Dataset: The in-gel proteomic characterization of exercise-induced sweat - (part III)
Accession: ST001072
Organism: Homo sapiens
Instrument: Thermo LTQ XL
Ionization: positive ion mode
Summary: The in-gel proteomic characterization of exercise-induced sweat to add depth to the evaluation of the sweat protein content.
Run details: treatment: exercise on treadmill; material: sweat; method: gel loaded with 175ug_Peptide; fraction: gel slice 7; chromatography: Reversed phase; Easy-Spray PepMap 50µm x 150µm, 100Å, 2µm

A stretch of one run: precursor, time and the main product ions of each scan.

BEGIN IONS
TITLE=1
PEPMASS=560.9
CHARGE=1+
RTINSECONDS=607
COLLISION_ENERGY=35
362.0 9
424.1 12
425.0 71
434.6 6
445.6 19
446.8 36
455.3 6
464.9 6
466.0 14
466.9 39
467.9 7
472.1 9
474.2 13
475.2 10
484.8 9
485.9 7
497.1 17
498.2 8
513.9 6
514.7 14
517.0 10
530.1 8
533.7 9
542.1 59
543.0 100
544.1 42
559.1 10
560.9 11
END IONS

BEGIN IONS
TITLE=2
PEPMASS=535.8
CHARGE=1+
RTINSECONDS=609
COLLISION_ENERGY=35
229.1 2
399.1 4
399.8 2
421.9 100
426.0 1
438.1 1
439.6 20
441.2 3
442.0 3
463.8 1
490.6 3
494.0 2
517.2 18
518.0 14
519.2 5
520.0 4
520.9 3
534.2 2
535.9 1
END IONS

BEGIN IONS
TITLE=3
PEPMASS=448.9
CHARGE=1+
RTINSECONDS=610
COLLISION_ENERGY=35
158.8 13
177.0 16
280.8 18
313.0 22
334.0 10
334.9 61
338.9 8
350.2 5
352.7 17
354.9 54
357.1 7
363.0 16
366.6 9
374.1 6
377.2 16
387.0 17
389.0 9
403.1 10
404.8 9
406.1 14
407.7 10
412.4 12
416.8 7
419.0 12
430.2 57
431.1 100
432.0 46
448.8 12
END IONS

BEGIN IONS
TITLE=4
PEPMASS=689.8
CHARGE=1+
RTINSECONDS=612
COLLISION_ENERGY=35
329.2 8
347.3 8
456.4 7
457.0 10
457.9 7
470.9 14
484.2 6
504.9 8
515.5 10
554.0 36
554.9 56
572.0 6
575.1 8
575.9 31
576.8 100
595.0 6
596.9 27
621.9 7
624.6 6
625.4 7
627.9 8
644.4 12
646.9 11
651.7 10
655.1 11
658.7 7
672.3 73
673.2 39
END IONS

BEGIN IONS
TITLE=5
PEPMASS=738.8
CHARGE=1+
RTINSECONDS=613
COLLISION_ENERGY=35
336.0 5
466.5 7
498.2 8
510.1 5
580.0 8
581.0 6
601.6 14
603.0 19
621.8 12
624.0 37
624.9 56
626.7 8
635.5 8
640.2 6
642.7 16
643.8 29
644.9 22
649.8 6
652.7 6
655.7 8
664.2 5
675.0 12
680.4 10
694.6 16
697.1 8
707.2 13
708.9 6
720.8 100
END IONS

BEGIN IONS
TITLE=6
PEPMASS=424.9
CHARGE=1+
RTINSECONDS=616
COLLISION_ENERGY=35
159.0 100
311.0 5
315.1 1
325.7 1
330.0 5
331.0 16
335.8 3
340.0 1
345.1 2
348.9 4
361.0 1
371.1 2
379.0 2
380.0 3
381.0 2
383.8 2
394.1 3
406.0 7
407.0 21
407.9 5
424.9 3
END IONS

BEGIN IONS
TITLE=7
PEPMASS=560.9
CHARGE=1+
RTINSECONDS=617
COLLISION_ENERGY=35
159.0 9
258.3 3
280.0 6
340.3 4
353.5 6
374.9 4
424.9 19
431.0 7
441.1 4
446.0 13
446.9 27
460.2 4
466.4 61
467.1 33
475.1 3
484.6 4
488.9 3
498.1 8
501.4 7
517.1 13
519.3 5
520.1 6
524.2 8
529.0 6
532.6 4
541.6 37
542.7 100
543.6 9
END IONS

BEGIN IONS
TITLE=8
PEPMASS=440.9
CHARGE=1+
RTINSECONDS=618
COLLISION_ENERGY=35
158.9 100
254.8 1
279.9 2
285.9 1
304.2 2
304.9 6
318.9 2
326.2 7
327.2 3
333.0 2
342.1 2
344.8 2
346.0 2
346.9 9
377.2 2
379.7 1
396.5 3
397.2 2
400.0 9
409.9 2
411.1 3
412.3 4
417.5 1
418.1 3
421.8 69
422.9 52
424.0 39
440.7 6
END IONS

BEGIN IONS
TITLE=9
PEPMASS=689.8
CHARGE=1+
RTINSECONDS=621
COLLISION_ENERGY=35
411.7 9
432.5 12
467.1 10
527.6 9
533.1 15
554.2 30
555.0 31
557.9 17
561.3 8
572.3 8
575.8 73
577.0 59
593.2 16
595.0 13
596.9 85
600.0 9
602.9 27
614.5 18
616.9 20
618.4 10
627.8 8
630.3 12
632.8 12
640.9 16
646.5 35
656.5 11
672.0 92
672.7 100
END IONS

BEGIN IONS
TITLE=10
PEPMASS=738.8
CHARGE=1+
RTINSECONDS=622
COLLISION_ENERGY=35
330.1 16
401.1 11
466.4 9
515.8 13
544.1 12
593.2 10
601.7 23
603.1 62
623.8 53
624.8 67
625.8 39
626.5 10
640.4 14
642.3 17
644.9 48
651.6 10
653.6 18
658.9 15
660.2 9
661.8 16
663.0 10
666.7 13
679.7 9
719.7 15
720.8 100
721.6 29
724.1 9
738.9 25
END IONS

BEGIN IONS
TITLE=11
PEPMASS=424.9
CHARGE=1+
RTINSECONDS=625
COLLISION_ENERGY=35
158.3 3
159.0 100
293.1 1
296.4 3
311.1 5
314.9 2
329.9 5
331.0 18
335.1 2
345.0 2
347.8 1
348.7 3
360.7 2
362.0 2
366.1 2
367.9 5
378.2 4
381.1 2
383.4 2
384.1 2
385.9 2
389.9 2
402.7 4
404.1 2
406.0 14
406.9 29
407.6 2
424.8 6
END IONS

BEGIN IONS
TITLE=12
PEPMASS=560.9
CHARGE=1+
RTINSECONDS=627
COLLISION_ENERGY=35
159.0 14
237.6 12
250.2 6
297.3 9
358.3 6
388.4 7
401.9 6
413.3 10
424.0 20
424.9 43
427.2 6
446.0 43
447.0 29
464.7 22
466.9 73
484.7 8
500.2 7
514.6 8
517.1 27
519.7 17
526.2 8
529.1 7
541.0 10
542.0 45
542.9 100
543.7 12
545.3 6
561.0 9
END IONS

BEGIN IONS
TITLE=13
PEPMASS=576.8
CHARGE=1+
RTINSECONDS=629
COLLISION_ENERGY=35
207.0 6
327.0 6
355.1 21
415.2 10
439.9 14
440.8 52
458.0 8
461.8 9
462.8 52
480.8 14
482.4 13
483.2 9
515.2 8
528.3 7
529.9 11
530.9 6
533.0 12
534.2 8
535.3 18
540.0 9
541.0 16
552.7 6
553.5 10
554.1 14
557.9 59
559.1 100
559.9 16
577.1 6
END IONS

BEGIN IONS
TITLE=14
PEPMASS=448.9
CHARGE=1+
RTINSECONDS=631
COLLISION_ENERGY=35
149.0 26
159.0 23
160.9 8
164.8 8
269.0 8
274.2 12
280.9 13
312.9 19
333.1 7
334.2 14
335.1 63
352.6 9
354.8 62
372.8 22
386.2 12
387.7 10
401.9 7
405.3 17
407.7 18
413.2 8
419.7 8
420.6 8
422.0 9
429.2 7
430.2 36
431.1 100
432.1 16
448.8 20
END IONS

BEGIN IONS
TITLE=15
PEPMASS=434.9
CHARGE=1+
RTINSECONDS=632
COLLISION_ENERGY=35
157.3 8
159.0 12
196.9 5
296.9 5
311.2 5
314.9 7
320.0 13
321.0 26
324.8 5
335.3 6
339.0 10
340.3 49
341.0 91
354.4 11
358.8 7
361.0 4
362.3 5
372.4 10
379.1 6
380.2 5
391.2 13
415.0 5
416.1 72
416.9 100
418.0 8
422.4 5
432.0 6
434.8 10
END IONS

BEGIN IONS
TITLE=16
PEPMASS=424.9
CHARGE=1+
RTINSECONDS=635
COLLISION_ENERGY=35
159.0 100
281.0 1
287.0 1
289.1 3
310.0 1
310.9 3
328.4 2
330.1 2
331.0 8
336.5 1
339.2 3
344.4 1
352.1 1
363.2 2
365.4 1
368.1 3
368.9 2
376.1 1
378.5 1
379.9 3
381.0 4
382.2 2
383.9 1
397.2 3
406.0 10
406.9 30
407.9 6
424.8 4
END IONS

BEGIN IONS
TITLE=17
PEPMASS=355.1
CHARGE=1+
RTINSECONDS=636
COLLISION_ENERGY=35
261.0 3
267.0 100
269.2 3
284.9 16
296.7 1
310.9 1
312.2 1
336.3 4
337.0 10
339.1 5
354.7 2
END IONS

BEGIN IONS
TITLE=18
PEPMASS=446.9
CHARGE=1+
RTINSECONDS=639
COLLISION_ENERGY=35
140.2 7
158.9 26
241.0 11
281.0 50
312.5 18
320.2 21
335.0 74
342.9 8
347.5 9
354.7 20
355.3 20
372.1 12
377.1 32
385.5 14
388.0 28
390.8 11
400.8 8
401.9 27
404.5 16
406.5 8
417.0 12
418.3 11
420.8 12
428.1 9
429.1 23
430.2 59
431.0 100
431.9 29
END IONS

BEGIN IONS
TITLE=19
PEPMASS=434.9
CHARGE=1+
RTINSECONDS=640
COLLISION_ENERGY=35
264.8 3
294.8 3
299.3 3
302.0 5
309.8 3
320.9 7
322.8 3
329.1 2
339.9 11
341.0 73
344.0 7
345.2 3
356.7 3
358.7 5
362.9 3
371.2 3
371.9 3
376.2 4
378.1 3
388.0 4
389.2 3
407.0 4
412.0 3
415.4 9
416.2 25
416.9 100
417.7 9
434.9 4
END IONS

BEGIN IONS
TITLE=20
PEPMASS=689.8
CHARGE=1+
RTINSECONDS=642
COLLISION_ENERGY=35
439.0 13
464.5 9
466.7 11
532.0 14
554.3 36
555.4 21
560.2 12
562.0 9
564.2 12
574.2 10
575.9 43
576.7 56
577.3 31
594.0 10
595.9 10
597.0 97
603.5 14
605.0 18
640.2 8
644.2 19
645.1 17
648.2 18
654.9 47
670.8 9
672.1 100
673.0 74
673.9 24
681.5 8
END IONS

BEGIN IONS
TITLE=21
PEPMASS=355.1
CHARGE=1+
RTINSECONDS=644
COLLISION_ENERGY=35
260.7 1
267.1 100
285.0 11
328.9 1
335.1 1
336.9 9
339.2 5
END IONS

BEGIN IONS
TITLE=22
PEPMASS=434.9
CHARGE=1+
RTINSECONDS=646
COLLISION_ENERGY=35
159.0 4
161.2 4
212.2 6
298.8 14
303.8 6
319.2 5
321.1 18
323.9 5
336.2 7
338.8 9
340.2 22
340.9 84
349.0 6
355.3 9
358.9 30
362.8 8
364.1 4
370.5 8
373.0 12
378.2 7
388.6 14
389.2 7
390.8 12
398.4 6
416.3 100
417.1 99
418.0 5
434.9 18
END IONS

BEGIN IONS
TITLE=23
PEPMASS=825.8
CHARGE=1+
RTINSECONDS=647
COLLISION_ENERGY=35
508.0 3
555.9 3
569.2 4
584.0 3
626.7 3
689.6 36
690.7 100
694.3 7
707.4 9
708.6 9
709.6 6
711.9 26
712.9 29
714.6 5
725.7 5
730.1 4
730.7 6
732.6 19
752.8 3
756.8 3
762.7 8
776.9 4
790.3 6
795.1 6
806.5 4
808.1 21
809.2 33
810.0 13
END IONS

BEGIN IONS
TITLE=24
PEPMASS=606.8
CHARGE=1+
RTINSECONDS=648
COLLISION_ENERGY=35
251.9 9
295.2 5
336.3 5
396.1 5
448.0 6
469.9 18
471.0 33
473.5 5
474.6 11
486.6 6
488.9 6
491.9 41
493.0 25
509.9 16
511.5 8
512.8 73
517.2 9
530.5 7
561.7 8
563.0 8
565.0 9
565.8 10
570.1 19
587.5 17
588.1 100
588.9 83
589.8 33
606.9 29
END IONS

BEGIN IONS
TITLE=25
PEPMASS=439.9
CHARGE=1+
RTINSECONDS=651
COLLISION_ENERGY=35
159.0 100
181.2 2
304.8 5
308.1 2
309.0 3
325.2 2
326.2 3
327.0 9
333.2 4
340.9 5
343.9 3
345.7 3
346.8 11
364.8 3
367.9 4
369.7 2
395.8 9
397.0 6
398.5 2
400.0 6
405.6 4
414.1 2
415.1 3
420.8 6
421.9 90
422.9 62
424.0 26
439.9 8
END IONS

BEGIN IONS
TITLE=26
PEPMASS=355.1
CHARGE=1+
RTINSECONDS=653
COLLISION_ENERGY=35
261.0 2
267.0 100
269.1 3
284.8 11
335.2 1
336.4 2
337.0 9
337.7 1
339.2 6
END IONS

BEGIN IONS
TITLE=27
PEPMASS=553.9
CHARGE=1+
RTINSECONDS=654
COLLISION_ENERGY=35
158.9 48
352.9 8
394.8 8
417.0 12
417.8 15
422.6 8
439.1 41
439.8 40
440.9 18
457.1 6
458.3 7
459.0 23
460.0 31
465.3 6
492.1 9
507.9 8
508.8 11
510.1 11
516.0 6
518.0 12
521.8 10
526.2 7
530.9 8
535.0 57
535.9 100
537.0 20
553.5 24
554.2 6
END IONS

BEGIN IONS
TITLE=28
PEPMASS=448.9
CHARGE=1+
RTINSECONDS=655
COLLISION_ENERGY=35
151.3 4
159.0 9
180.7 4
262.7 6
280.9 23
308.4 3
312.8 8
317.3 9
334.4 11
335.1 10
336.9 5
339.8 3
354.0 11
355.0 47
361.2 5
367.3 5
372.9 6
373.8 5
403.0 4
404.0 6
404.9 15
408.2 9
419.7 4
429.1 5
430.8 100
431.8 10
445.5 3
448.8 13
END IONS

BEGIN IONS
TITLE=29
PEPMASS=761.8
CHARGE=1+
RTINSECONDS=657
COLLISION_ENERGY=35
438.2 14
517.1 12
561.1 12
569.1 14
574.9 17
579.2 19
598.2 13
606.1 12
624.5 39
625.2 62
626.1 29
631.5 20
641.8 19
646.9 98
647.9 44
665.5 26
668.0 12
670.0 14
700.2 20
717.3 15
718.0 13
720.7 16
726.3 25
742.5 21
743.2 55
743.8 100
744.8 57
762.0 18
END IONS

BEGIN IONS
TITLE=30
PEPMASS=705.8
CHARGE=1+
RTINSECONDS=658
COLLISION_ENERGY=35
335.8 6
389.0 5
464.8 7
516.1 5
550.7 6
569.8 15
570.9 25
574.9 7
581.1 7
587.1 5
591.9 27
592.9 45
604.4 14
610.1 18
612.2 21
617.5 7
622.0 17
630.5 6
644.0 7
661.0 14
662.4 14
663.0 7
671.3 9
678.5 18
688.0 100
689.0 88
690.0 28
705.7 16
END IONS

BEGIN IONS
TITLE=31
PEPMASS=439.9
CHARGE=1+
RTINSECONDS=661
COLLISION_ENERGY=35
159.0 100
175.2 2
260.9 2
263.7 2
273.7 3
303.9 3
305.0 10
317.3 2
326.0 11
327.0 7
344.2 2
345.2 2
346.1 2
346.9 9
349.9 1
353.1 3
367.1 2
369.0 3
377.1 5
395.8 2
397.0 7
399.2 6
400.0 4
421.9 78
422.9 62
423.9 35
437.8 2
439.7 11
END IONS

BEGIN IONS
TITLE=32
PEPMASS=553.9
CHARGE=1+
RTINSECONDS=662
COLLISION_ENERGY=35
158.9 37
223.1 4
260.1 5
393.2 5
394.2 4
416.8 12
417.9 11
424.1 8
433.8 6
438.8 15
439.9 30
441.0 4
448.4 12
457.8 7
458.9 24
459.9 25
465.1 8
480.9 7
490.8 7
507.2 7
509.1 6
511.6 12
518.0 5
534.9 53
535.9 100
536.8 24
539.6 5
553.9 21
END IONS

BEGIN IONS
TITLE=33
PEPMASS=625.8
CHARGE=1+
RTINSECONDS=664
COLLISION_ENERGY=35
330.2 7
454.1 7
465.8 7
488.7 60
489.7 33
500.7 11
503.2 10
509.1 7
511.0 63
511.9 33
517.9 8
518.8 7
529.4 15
531.0 47
532.0 18
537.1 15
545.2 8
548.2 12
549.7 7
563.3 9
564.6 7
569.4 8
581.2 16
588.9 9
602.4 11
607.0 99
607.9 100
608.9 70
END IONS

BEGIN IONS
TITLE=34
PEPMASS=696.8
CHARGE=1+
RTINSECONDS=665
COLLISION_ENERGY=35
405.3 3
424.9 1
560.2 10
560.9 100
563.7 1
565.1 2
577.5 1
578.4 1
581.9 3
582.9 12
584.3 1
601.0 1
602.9 4
603.6 2
611.7 1
620.2 1
661.5 1
678.2 4
679.0 11
679.9 6
696.8 5
END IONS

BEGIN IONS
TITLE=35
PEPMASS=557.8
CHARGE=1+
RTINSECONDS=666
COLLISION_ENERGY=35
159.1 3
346.2 3
376.8 3
408.8 4
421.9 100
439.0 9
439.7 17
442.9 15
443.9 48
445.2 3
462.7 9
463.9 5
481.8 4
487.9 7
488.5 3
496.8 3
512.2 3
513.0 6
514.2 4
515.9 5
528.0 5
536.9 5
538.5 30
539.3 18
540.0 89
540.9 3
543.2 3
557.7 8
END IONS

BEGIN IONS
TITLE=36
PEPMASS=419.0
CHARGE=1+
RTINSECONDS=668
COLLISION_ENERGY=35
232.9 1
304.9 10
323.2 1
324.9 16
329.0 3
330.1 3
331.0 3
332.7 2
342.6 2
346.6 1
359.1 2
360.0 2
361.0 1
369.5 1
374.3 2
375.2 1
377.5 2
387.0 2
391.0 1
401.0 100
402.2 7
403.1 29
418.9 3
END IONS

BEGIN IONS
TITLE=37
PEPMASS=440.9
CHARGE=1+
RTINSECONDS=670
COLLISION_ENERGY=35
158.9 100
269.4 2
304.3 3
305.0 12
308.2 2
325.9 6
327.0 4
330.0 2
345.8 5
347.0 9
348.9 2
351.8 4
354.9 3
363.4 1
364.1 2
376.9 2
378.0 2
396.0 3
397.1 7
399.9 18
410.6 2
411.6 3
412.9 3
421.9 89
422.9 78
423.9 25
438.2 2
440.9 10
END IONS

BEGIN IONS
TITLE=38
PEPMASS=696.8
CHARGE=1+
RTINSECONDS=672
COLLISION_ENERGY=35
415.2 3
544.3 1
560.9 100
581.7 3
582.9 6
600.3 3
602.7 2
608.0 1
667.3 1
678.5 12
679.6 6
696.6 1
END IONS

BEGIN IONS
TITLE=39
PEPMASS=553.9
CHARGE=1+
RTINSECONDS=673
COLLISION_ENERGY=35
159.0 24
358.4 11
385.9 5
417.1 10
418.0 10
426.9 7
434.6 6
439.0 11
439.9 17
450.3 5
456.7 17
458.9 34
459.9 24
462.9 9
466.9 8
471.0 10
483.8 7
494.1 5
494.9 9
500.0 8
505.4 16
508.1 11
509.0 9
512.0 6
534.7 58
535.7 100
536.7 20
553.9 12
END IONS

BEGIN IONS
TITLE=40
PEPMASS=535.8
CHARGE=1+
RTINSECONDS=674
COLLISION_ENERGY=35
269.9 1
398.9 3
400.0 3
420.7 6
421.8 100
438.6 1
439.8 44
441.1 5
441.9 5
450.7 1
459.1 2
491.3 2
494.6 1
516.7 11
517.9 16
519.0 13
520.0 6
535.8 1
END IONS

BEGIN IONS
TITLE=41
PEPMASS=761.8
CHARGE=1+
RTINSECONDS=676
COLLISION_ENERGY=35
624.4 11
625.2 44
625.9 25
637.1 9
647.1 100
648.1 33
665.8 20
666.8 30
667.5 38
668.3 10
673.1 10
681.0 15
690.5 23
692.5 11
702.8 9
704.2 8
713.2 14
717.0 31
717.9 8
719.6 8
721.1 25
722.8 10
725.1 14
726.0 11
731.1 14
743.2 99
743.9 57
744.9 19
END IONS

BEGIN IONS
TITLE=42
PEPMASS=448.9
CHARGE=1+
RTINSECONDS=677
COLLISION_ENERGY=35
159.0 22
164.9 5
223.3 5
240.1 3
280.9 12
312.1 4
312.9 38
320.0 5
334.6 22
352.9 10
354.0 18
355.0 43
363.0 5
372.5 3
381.1 6
388.1 4
389.1 7
392.1 5
402.9 4
404.4 6
405.2 19
408.1 10
416.6 11
429.1 3
430.1 34
430.8 100
431.9 6
448.9 8
END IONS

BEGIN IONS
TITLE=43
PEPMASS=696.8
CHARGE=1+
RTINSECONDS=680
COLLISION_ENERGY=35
560.8 100
582.9 11
595.1 1
600.4 1
602.8 3
650.9 1
661.0 2
664.7 1
678.2 6
678.8 4
679.7 2
END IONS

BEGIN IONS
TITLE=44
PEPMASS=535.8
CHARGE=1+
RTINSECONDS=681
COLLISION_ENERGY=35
327.9 1
359.9 1
381.0 1
398.9 4
421.3 18
421.9 100
439.1 11
439.8 34
441.1 4
441.8 3
463.6 1
473.6 1
478.0 1
491.4 2
492.1 2
506.2 1
512.7 1
516.3 4
517.1 8
517.9 13
519.0 14
520.1 6
521.0 1
535.9 1
END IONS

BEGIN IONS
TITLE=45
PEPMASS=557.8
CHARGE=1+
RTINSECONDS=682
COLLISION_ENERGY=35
177.0 4
357.3 4
403.2 4
406.1 3
421.3 41
422.0 94
439.8 33
442.9 21
443.9 54
451.8 6
460.2 7
461.3 7
462.1 7
463.3 14
464.0 15
473.1 4
478.2 3
495.8 3
512.6 3
513.5 5
514.1 3
520.8 4
538.2 3
538.8 31
539.8 100
540.8 12
548.2 5
558.0 4
END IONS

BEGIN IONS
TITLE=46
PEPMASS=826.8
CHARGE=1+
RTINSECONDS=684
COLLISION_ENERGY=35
544.8 8
560.7 3
579.3 3
597.0 4
664.2 3
669.0 3
689.7 44
690.8 100
691.4 2
694.2 3
695.8 4
697.0 3
707.7 4
708.5 7
709.9 4
711.8 24
712.8 22
730.5 2
731.8 5
732.7 20
741.8 4
767.9 5
774.5 3
790.7 5
796.8 3
808.0 4
808.7 21
809.7 4
END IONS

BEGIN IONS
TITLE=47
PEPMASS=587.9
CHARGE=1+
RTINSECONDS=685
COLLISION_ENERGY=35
355.4 6
400.9 3
452.0 15
453.0 56
457.2 5
474.0 12
474.9 31
491.7 4
492.9 4
493.7 10
494.9 33
514.1 8
521.8 4
525.6 5
526.8 9
530.2 3
547.8 6
551.3 4
552.6 3
554.0 3
558.9 3
561.1 4
562.8 4
568.9 4
570.1 32
570.9 100
571.8 16
588.1 24
END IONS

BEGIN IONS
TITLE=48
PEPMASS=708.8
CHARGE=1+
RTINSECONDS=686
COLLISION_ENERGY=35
307.4 10
368.4 8
436.8 7
437.7 7
460.6 13
483.3 8
547.0 15
567.9 9
572.7 35
573.9 46
591.4 9
595.4 83
596.1 46
603.5 11
612.9 17
613.7 10
614.9 16
615.9 22
635.9 6
647.1 7
663.5 9
668.3 7
673.9 9
684.7 12
690.9 33
691.7 100
692.8 34
693.7 8
END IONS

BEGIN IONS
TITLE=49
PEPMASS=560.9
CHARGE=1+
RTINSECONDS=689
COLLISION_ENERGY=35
159.0 17
320.1 3
356.9 4
407.2 3
416.6 4
424.1 6
425.1 51
428.7 3
441.4 4
442.8 4
445.8 14
446.8 18
454.9 6
461.8 3
466.3 9
467.0 48
480.1 4
484.9 7
496.8 3
517.3 4
518.0 3
519.1 5
525.0 7
533.0 5
541.8 54
542.8 100
543.8 13
560.9 13
END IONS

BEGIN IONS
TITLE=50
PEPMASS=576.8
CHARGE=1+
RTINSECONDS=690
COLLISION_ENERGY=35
175.0 5
221.2 6
415.4 9
434.1 5
439.9 19
441.1 49
461.6 16
462.6 59
477.4 7
479.0 8
480.8 8
482.1 21
482.9 52
489.1 7
498.9 9
500.6 5
502.1 6
514.2 12
530.9 9
532.1 8
533.1 6
535.5 6
540.0 6
551.2 7
557.9 63
558.8 100
559.8 25
576.9 13
END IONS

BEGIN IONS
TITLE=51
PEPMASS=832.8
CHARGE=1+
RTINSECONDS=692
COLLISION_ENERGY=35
424.7 5
431.0 1
481.7 1
550.9 2
560.9 15
643.0 1
671.4 1
675.0 1
696.8 100
717.0 1
717.8 3
718.7 16
738.2 4
738.8 7
752.7 2
796.6 1
814.0 2
814.8 9
815.8 1
END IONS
